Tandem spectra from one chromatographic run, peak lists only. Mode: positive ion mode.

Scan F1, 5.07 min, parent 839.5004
839.499 ... 10000
518.295 ... 4180
632.375 ... 2161
811.504 ... 2161
645.394 ... 1095
601.331 ... 1040
573.338 ... 959
712.441 ... 959
812.508 ... 894
519.300 ... 614

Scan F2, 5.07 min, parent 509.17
509.168 ... 10000
473.191 ... 2983
309.167 ... 829
437.214 ... 516
359.124 ... 434
267.121 ... 363
474.194 ... 363
315.096 ... 327
57.034 ... 187
81.070 ... 176

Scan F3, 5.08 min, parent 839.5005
839.499 ... 10000
518.295 ... 6592
519.298 ... 3264
812.509 ... 2805
811.502 ... 2593
632.373 ... 2476
601.334 ... 1798
645.392 ... 1676
633.377 ... 1493
573.335 ... 1340

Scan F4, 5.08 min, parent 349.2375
81.070 ... 10000
145.101 ... 9775
93.070 ... 9390
119.086 ... 8369
95.086 ... 8174
57.034 ... 7920
105.070 ... 7778
107.086 ... 7505
133.101 ... 7178
159.117 ... 7163

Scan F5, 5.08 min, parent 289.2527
163.148 ... 10000
149.133 ... 4404
95.086 ... 2761
109.101 ... 2688
81.070 ... 2563
107.086 ... 2520
123.117 ... 2238
121.101 ... 1678
93.070 ... 1489
289.252 ... 1385

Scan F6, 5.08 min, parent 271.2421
271.242 ... 10000
109.101 ... 5610
95.086 ... 4473
149.132 ... 3857
175.148 ... 3779
161.132 ... 3594
215.179 ... 3411
201.164 ... 3374
163.148 ... 3145
121.101 ... 3105

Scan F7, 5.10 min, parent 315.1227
195.065 ... 10000
105.034 ... 3135
106.086 ... 1011
169.086 ... 513
196.068 ... 476
88.076 ... 428
147.044 ... 410
57.071 ... 244
71.086 ... 236

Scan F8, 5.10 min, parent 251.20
81.070 ... 10000
67.055 ... 8853
95.086 ... 6157
121.101 ... 4136
107.086 ... 3215
93.070 ... 3074
135.117 ... 3054
109.101 ... 2939
123.117 ... 1935
79.055 ... 1521

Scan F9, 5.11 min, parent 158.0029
125.003 ... 10000
106.992 ... 9644
115.964 ... 3418
97.008 ... 2986
117.960 ... 1935
78.997 ... 1886
74.938 ... 1176
128.951 ... 1144
55.935 ... 959
76.933 ... 648

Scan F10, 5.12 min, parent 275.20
275.200 ... 10000
133.101 ... 8384
105.070 ... 7871
147.117 ... 7524
119.086 ... 6821
91.055 ... 4971
93.070 ... 4639
95.086 ... 4573
81.070 ... 4480
145.101 ... 4084

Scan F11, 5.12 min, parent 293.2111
293.211 ... 10000
275.200 ... 4089
133.101 ... 2747
147.117 ... 2581
81.070 ... 2438
69.070 ... 2183
223.111 ... 2023
105.070 ... 2003
251.106 ... 1984
107.086 ... 1954

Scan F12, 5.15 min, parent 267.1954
71.086 ... 10000
99.081 ... 4148
151.112 ... 1895
149.096 ... 1312
81.070 ... 880
91.055 ... 738
107.049 ... 710
133.101 ... 710
67.055 ... 653
93.070 ... 645

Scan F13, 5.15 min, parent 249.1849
71.086 ... 10000
99.081 ... 6353
151.112 ... 2969
249.185 ... 1044
149.096 ... 952
133.101 ... 910
167.107 ... 853
93.070 ... 701
81.070 ... 612
95.086 ... 561

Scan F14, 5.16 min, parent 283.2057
283.205 ... 10000
199.112 ... 6733
213.127 ... 4009
187.112 ... 2549
227.143 ... 2432
69.071 ... 2358
201.127 ... 2249
161.096 ... 2126
185.096 ... 1862
173.096 ... 1675

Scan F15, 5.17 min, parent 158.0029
125.003 ... 10000
106.992 ... 9360
115.964 ... 3679
97.008 ... 2971
117.960 ... 2136
78.998 ... 1685
74.938 ... 1389
128.951 ... 1237
55.935 ... 988
76.933 ... 706

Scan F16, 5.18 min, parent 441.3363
95.086 ... 10000
149.132 ... 6270
81.070 ... 5801
137.132 ... 5435
109.101 ... 4958
135.117 ... 4504
121.101 ... 4470
107.086 ... 4412
123.117 ... 4189
219.138 ... 3940

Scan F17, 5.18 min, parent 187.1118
187.112 ... 10000
159.080 ... 4209
172.088 ... 3242
158.073 ... 2217
159.117 ... 1855
131.086 ... 1581
145.101 ... 1226
88.022 ... 784
145.065 ... 690
169.101 ... 676

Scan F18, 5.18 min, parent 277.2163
93.070 ... 10000
135.117 ... 8018
121.101 ... 7319
107.086 ... 6934
81.070 ... 6123
95.086 ... 5381
231.138 ... 5361
149.132 ... 4729
79.055 ... 4431
67.055 ... 3301

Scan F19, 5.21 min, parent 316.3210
316.321 ... 10000
106.087 ... 7090
88.076 ... 3330
57.071 ... 1500
71.086 ... 1032
70.066 ... 926
85.102 ... 750
298.310 ... 291

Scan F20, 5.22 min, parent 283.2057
283.206 ... 10000
199.112 ... 6240
213.127 ... 3894
227.143 ... 2754
69.070 ... 2440
187.112 ... 2299
185.096 ... 1812
147.080 ... 1718
201.128 ... 1696
173.096 ... 1611

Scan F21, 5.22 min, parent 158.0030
125.003 ... 10000
106.992 ... 9512
115.964 ... 3604
97.008 ... 3167
117.960 ... 1979
78.998 ... 1892
74.938 ... 1242
128.951 ... 1119
55.935 ... 936
76.934 ... 654

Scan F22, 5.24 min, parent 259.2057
159.117 ... 10000
173.132 ... 7021
133.101 ... 4099
185.133 ... 3630
117.070 ... 3508
131.086 ... 3057
171.117 ... 2468
199.148 ... 1917
105.070 ... 1790
129.070 ... 1487

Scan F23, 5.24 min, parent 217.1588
161.096 ... 10000
217.159 ... 1186
175.112 ... 1073
162.099 ... 772
157.011 ... 419
135.080 ... 269
107.086 ... 238
133.101 ... 226

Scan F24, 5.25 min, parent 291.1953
163.112 ... 10000
95.050 ... 4551
99.044 ... 4270
95.086 ... 2930
107.086 ... 2834
81.070 ... 2766
109.065 ... 2422
145.101 ... 2405
93.070 ... 2404
131.086 ... 2389

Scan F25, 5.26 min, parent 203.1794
147.117 ... 10000
203.179 ... 7500
105.070 ... 4980
119.086 ... 4294
133.101 ... 3765
84.960 ... 3728
95.086 ... 3621
109.101 ... 3145
81.070 ... 3066
161.132 ... 2031

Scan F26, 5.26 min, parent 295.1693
223.112 ... 10000
235.112 ... 2998
277.159 ... 2091
295.169 ... 1611
195.117 ... 1054
224.115 ... 997
252.114 ... 928
234.104 ... 886
253.122 ... 784
237.091 ... 501

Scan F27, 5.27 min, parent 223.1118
223.112 ... 10000
195.117 ... 2952
208.088 ... 1523
180.093 ... 1005
165.070 ... 640
205.101 ... 523
196.120 ... 322
195.081 ... 303
179.085 ... 296
167.085 ... 263

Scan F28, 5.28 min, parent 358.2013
191.107 ... 10000
135.081 ... 3296
161.096 ... 2603
192.110 ... 573
107.049 ... 301

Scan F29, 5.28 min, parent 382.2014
191.107 ... 10000
135.081 ... 4001
173.096 ... 1335
56.050 ... 1120
192.110 ... 689
161.096 ... 490
107.049 ... 430
232.133 ... 345
98.060 ... 335
147.080 ... 272

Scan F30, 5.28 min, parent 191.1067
191.107 ... 10000
135.080 ... 9458
107.049 ... 2424
147.081 ... 809
57.034 ... 625
136.084 ... 579
173.096 ... 450
95.050 ... 397
145.065 ... 379
119.086 ... 268

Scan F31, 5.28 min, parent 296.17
223.112 ... 10000
224.115 ... 3403
235.111 ... 3293
277.159 ... 1891
195.117 ... 1240
252.114 ... 1186
236.115 ... 1096
253.121 ... 989
234.104 ... 977
278.162 ... 904

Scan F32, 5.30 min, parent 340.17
325.143 ... 10000
269.117 ... 1991
326.147 ... 1085
213.091 ... 601
135.081 ... 539
133.065 ... 338
317.196 ... 205

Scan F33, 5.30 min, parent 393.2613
393.261 ... 10000
149.024 ... 464
58.901 ... 265
115.037 ... 260
120.854 ... 247
143.985 ... 234

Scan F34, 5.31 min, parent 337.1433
337.143 ... 10000
283.096 ... 4265
243.101 ... 3215
107.049 ... 2898
215.107 ... 2646
295.133 ... 2430
295.097 ... 1616
231.102 ... 1042
201.055 ... 1008
230.094 ... 918

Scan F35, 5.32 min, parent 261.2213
93.070 ... 10000
107.086 ... 7578
121.101 ... 6685
81.070 ... 6343
243.101 ... 5894
261.221 ... 5728
95.086 ... 5664
79.055 ... 5581
135.117 ... 5005
67.055 ... 4641

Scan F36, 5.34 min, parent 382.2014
191.107 ... 10000
135.081 ... 3738
173.096 ... 1289
56.050 ... 1248
192.110 ... 583
107.050 ... 497
161.096 ... 479
98.060 ... 419
232.133 ... 334
147.080 ... 289

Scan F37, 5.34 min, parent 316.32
316.321 ... 10000
298.310 ... 1049
106.087 ... 1000
88.076 ... 974
70.066 ... 337
102.092 ... 278
71.086 ... 224
57.070 ... 221
299.314 ... 70
60.045 ... 64

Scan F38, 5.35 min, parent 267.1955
119.086 ... 10000
133.101 ... 8120
203.179 ... 4058
91.055 ... 3765
69.070 ... 3535
81.070 ... 3066
147.117 ... 3008
93.070 ... 2771
79.055 ... 2698
67.055 ... 2581

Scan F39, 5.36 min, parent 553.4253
81.070 ... 10000
95.086 ... 9844
67.055 ... 6562
171.116 ... 6338
145.101 ... 6191
107.086 ... 6040
109.101 ... 5845
185.132 ... 5601
159.117 ... 5547
157.101 ... 5542

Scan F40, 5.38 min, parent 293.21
293.211 ... 10000
151.112 ... 1482
95.049 ... 349
95.086 ... 294
81.070 ... 292
93.070 ... 292
71.086 ... 279
67.055 ... 269
107.086 ... 239
79.055 ... 194

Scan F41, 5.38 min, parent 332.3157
284.295 ... 10000
332.316 ... 6914
74.061 ... 2357
122.081 ... 1901
88.076 ... 1742
58.066 ... 1353
56.050 ... 1312
118.087 ... 1044
285.298 ... 977
57.071 ... 919

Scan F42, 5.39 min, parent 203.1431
203.143 ... 10000
143.086 ... 7754
105.070 ... 4546
185.132 ... 3137
147.117 ... 2825
119.086 ... 2798
157.101 ... 2551
133.101 ... 2278
95.086 ... 2148
84.960 ... 2124

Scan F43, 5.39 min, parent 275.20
133.101 ... 10000
275.200 ... 7490
105.070 ... 6753
147.117 ... 4915
91.055 ... 4819
119.086 ... 4463
81.070 ... 2891
131.086 ... 2710
145.101 ... 2700
95.086 ... 2413

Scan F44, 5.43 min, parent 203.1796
203.180 ... 10000
95.086 ... 9399
107.086 ... 9150
147.117 ... 7705
109.102 ... 3970
133.101 ... 3369
105.070 ... 2781
119.086 ... 2666
121.101 ... 2605
81.070 ... 2120

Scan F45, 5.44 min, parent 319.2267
231.211 ... 10000
147.117 ... 3386
105.070 ... 1309
232.214 ... 978
175.148 ... 953
161.132 ... 920
119.086 ... 810
259.206 ... 807
69.070 ... 623
81.070 ... 598

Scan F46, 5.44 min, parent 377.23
377.230 ... 10000
81.071 ... 479
95.086 ... 422
93.070 ... 388
67.055 ... 274
83.086 ... 272
121.101 ... 260
71.086 ... 230
319.138 ... 222
123.117 ... 220

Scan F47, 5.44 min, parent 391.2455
391.246 ... 10000
149.024 ... 7056
71.086 ... 770
57.071 ... 726
289.141 ... 187

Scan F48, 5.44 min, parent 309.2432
95.086 ... 10000
81.071 ... 1829
137.133 ... 1144
147.117 ... 1143
123.081 ... 946
69.071 ... 786
231.211 ... 651
67.055 ... 519
96.090 ... 425
277.217 ... 407

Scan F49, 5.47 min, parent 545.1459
459.108 ... 10000
487.103 ... 6177
471.108 ... 4705
445.092 ... 3186
427.082 ... 2756
470.101 ... 2441
429.102 ... 2291
460.113 ... 2244
456.085 ... 2098
441.099 ... 1763

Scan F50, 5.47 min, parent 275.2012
93.070 ... 10000
133.101 ... 7974
105.070 ... 7163
107.086 ... 7124
81.070 ... 6489
119.086 ... 6362
121.101 ... 6353
79.055 ... 5977
135.117 ... 5952
147.117 ... 5952

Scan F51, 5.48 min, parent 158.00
125.003 ... 10000
106.992 ... 9805
115.964 ... 4934
97.008 ... 3176
117.960 ... 2737
78.998 ... 1914
74.938 ... 1742
128.951 ... 1013
76.933 ... 901
133.975 ... 873

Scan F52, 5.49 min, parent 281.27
95.086 ... 10000
81.070 ... 9702
69.070 ... 7388
83.086 ... 6675
109.101 ... 6548
67.055 ... 5400
97.102 ... 4475
55.055 ... 3467
57.071 ... 3086
133.101 ... 2998

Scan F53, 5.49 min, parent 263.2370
95.086 ... 10000
81.070 ... 9805
67.055 ... 6196
109.101 ... 6147
121.101 ... 2920
123.117 ... 2747
133.101 ... 2551
263.236 ... 2372
93.070 ... 2350
245.226 ... 2335

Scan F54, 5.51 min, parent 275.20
133.101 ... 10000
105.070 ... 9146
119.086 ... 9092
275.201 ... 9067
147.117 ... 7832
81.070 ... 6045
91.055 ... 5913
95.086 ... 4385
93.070 ... 4277
159.117 ... 4004

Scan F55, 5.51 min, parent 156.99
115.964 ... 10000
125.003 ... 4011
106.992 ... 3669
74.938 ... 3018
133.975 ... 1688
97.008 ... 1147
92.948 ... 967
78.998 ... 723

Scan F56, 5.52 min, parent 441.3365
95.086 ... 10000
187.148 ... 9912
85.065 ... 9868
147.117 ... 9614
161.132 ... 9404
109.101 ... 8887
121.101 ... 8252
107.086 ... 8208
133.101 ... 7290
175.148 ... 6943

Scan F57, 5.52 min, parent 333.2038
333.203 ... 10000
297.185 ... 1292
81.070 ... 1290
123.117 ... 1266
95.086 ... 1088
159.117 ... 905
133.101 ... 791
161.132 ... 785
173.133 ... 759
119.086 ... 716

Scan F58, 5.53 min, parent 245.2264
245.226 ... 10000
133.101 ... 9004
161.132 ... 7876
147.117 ... 7632
95.086 ... 6748
119.086 ... 5518
121.101 ... 5405
81.070 ... 5024
175.148 ... 4646
93.070 ... 4277

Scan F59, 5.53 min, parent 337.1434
337.143 ... 10000
283.096 ... 2457
243.101 ... 1825
295.133 ... 1552
107.049 ... 1245
215.106 ... 1142
295.096 ... 1111
231.101 ... 592
201.054 ... 541
267.101 ... 442

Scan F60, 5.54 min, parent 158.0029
125.003 ... 10000
106.992 ... 9653
115.964 ... 4595
97.008 ... 3064
117.960 ... 2988
74.938 ... 1830
78.998 ... 1816
128.951 ... 1085
76.933 ... 1016
55.935 ... 818

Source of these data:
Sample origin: Euphorbiaceae
Instrument: Q-Exactive Plus
Preparation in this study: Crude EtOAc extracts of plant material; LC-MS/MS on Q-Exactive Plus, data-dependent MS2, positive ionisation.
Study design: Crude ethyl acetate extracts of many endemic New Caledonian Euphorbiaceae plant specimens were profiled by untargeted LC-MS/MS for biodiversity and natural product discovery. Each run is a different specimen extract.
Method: Q-Exactive Plus, ddMS2, positive mode
Material: plant crude extract
Extract: ethyl acetate
Setting: New Caledonia
Data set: New Caledonian Euphorbiaceae part2
